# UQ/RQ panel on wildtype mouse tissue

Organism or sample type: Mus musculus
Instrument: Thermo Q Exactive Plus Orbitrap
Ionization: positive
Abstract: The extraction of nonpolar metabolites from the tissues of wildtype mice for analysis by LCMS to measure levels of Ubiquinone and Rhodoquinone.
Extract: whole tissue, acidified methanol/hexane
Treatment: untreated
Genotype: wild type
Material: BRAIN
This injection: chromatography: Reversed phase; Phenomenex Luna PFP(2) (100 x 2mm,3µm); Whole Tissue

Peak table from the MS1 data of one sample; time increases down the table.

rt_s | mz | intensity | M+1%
541 | 914.735 | 1.7e4 | -
541 | 774.584 | 1.6e4 | -
541 | 731.478 | 1.6e4 | -
541 | 849.653 | 1.5e4 | -
541 | 967.717 | 1.5e4 | -
541 | 935.708 | 4.1e4 | -
541 | 884.686 | 2.8e4 | -
541 | 729.411 | 2.1e4 | -
541 | 905.651 | 1.9e4 | -
541 | 677.481 | 1.6e4 | -
541 | 934.699 | 1.6e4 | -
541 | 811.562 | 1.6e4 | -
541 | 788.620 | 2.0e4 | -
541 | 631.632 | 1.5e4 | -
541 | 730.578 | 1.5e4 | -
541 | 934.884 | 1.8e4 | -
541 | 659.513 | 1.5e4 | -
542 | 601.464 | 1.5e4 | -
542 | 889.667 | 1.9e4 | -
542 | 925.738 | 2.4e4 | -
542 | 870.717 | 3.1e4 | -
542 | 649.448 | 1.8e4 | 45
542 | 811.555 | 1.8e4 | -
543 | 935.734 | 3.7e4 | -
543 | 924.759 | 3.5e4 | -
543 | 944.720 | 1.9e4 | -
543 | 945.730 | 1.8e4 | -
543 | 645.508 | 1.7e4 | -
543 | 702.538 | 1.7e4 | -
543 | 635.466 | 2.6e4 | -
543 | 840.561 | 1.6e4 | -
543 | 934.874 | 1.8e4 | -
543 | 786.612 | 1.7e4 | -
543 | 939.734 | 2.6e4 | -
543 | 633.463 | 1.5e4 | -
543 | 610.614 | 5.0e4 | -
543 | 931.683 | 2.3e4 | -
543 | 899.735 | 2.3e4 | -
543 | 926.712 | 1.4e4 | -
543 | 764.518 | 1.5e4 | -
544 | 835.573 | 1.4e4 | -
544 | 726.461 | 1.6e4 | -
545 | 751.531 | 2.1e4 | -
545 | 871.722 | 2.4e4 | -
545 | 731.484 | 2.3e4 | -
545 | 729.420 | 1.5e4 | -
545 | 744.583 | 1.5e4 | -
545 | 905.641 | 1.5e4 | -
545 | 945.720 | 1.5e4 | -
545 | 767.530 | 1.5e4 | -
546 | 601.465 | 1.6e4 | -
546 | 723.508 | 2.4e4 | -
546 | 702.529 | 1.6e4 | -
546 | 938.722 | 2.0e4 | -
546 | 810.555 | 1.8e4 | -
547 | 886.703 | 1.6e4 | -
547 | 601.475 | 1.5e4 | -
547 | 729.412 | 2.0e4 | -
547 | 731.489 | 1.7e4 | -
547 | 621.441 | 3.2e4 | -
547 | 642.513 | 2.7e4 | -
547 | 882.660 | 1.9e4 | -
547 | 786.613 | 1.7e4 | -
547 | 935.889 | 1.5e4 | -
547 | 871.721 | 2.1e4 | -
547 | 767.536 | 1.7e4 | -
547 | 941.715 | 2.1e4 | 73
547 | 935.707 | 4.0e4 | -
547 | 918.706 | 3.9e4 | -
547 | 892.690 | 3.6e4 | -
547 | 925.747 | 2.6e4 | -
547 | 936.731 | 2.5e4 | -
547 | 941.705 | 2.5e4 | -
547 | 945.731 | 2.1e4 | 44
547 | 899.743 | 1.9e4 | -
547 | 713.445 | 1.7e4 | -
547 | 967.700 | 1.6e4 | -
547 | 762.562 | 1.6e4 | -
547 | 927.707 | 1.6e4 | -
547 | 934.704 | 1.6e4 | -
547 | 916.682 | 1.6e4 | -
547 | 872.740 | 1.5e4 | -
548 | 649.452 | 1.6e4 | -
548 | 940.746 | 1.5e4 | -
548 | 661.501 | 1.8e4 | -
548 | 934.877 | 1.9e4 | -
548 | 764.528 | 1.4e4 | -
549 | 934.604 | 1.5e4 | -
549 | 943.722 | 1.8e4 | -
549 | 892.679 | 2.2e4 | -
549 | 840.539 | 1.8e4 | -
549 | 726.458 | 2.0e4 | -
550 | 866.682 | 1.8e4 | -
550 | 935.709 | 3.8e4 | -
550 | 886.698 | 1.8e4 | -
550 | 934.885 | 1.5e4 | -
550 | 645.510 | 1.7e4 | -
550 | 796.530 | 1.4e4 | -
550 | 727.459 | 2.2e4 | 37
550 | 925.735 | 2.0e4 | -
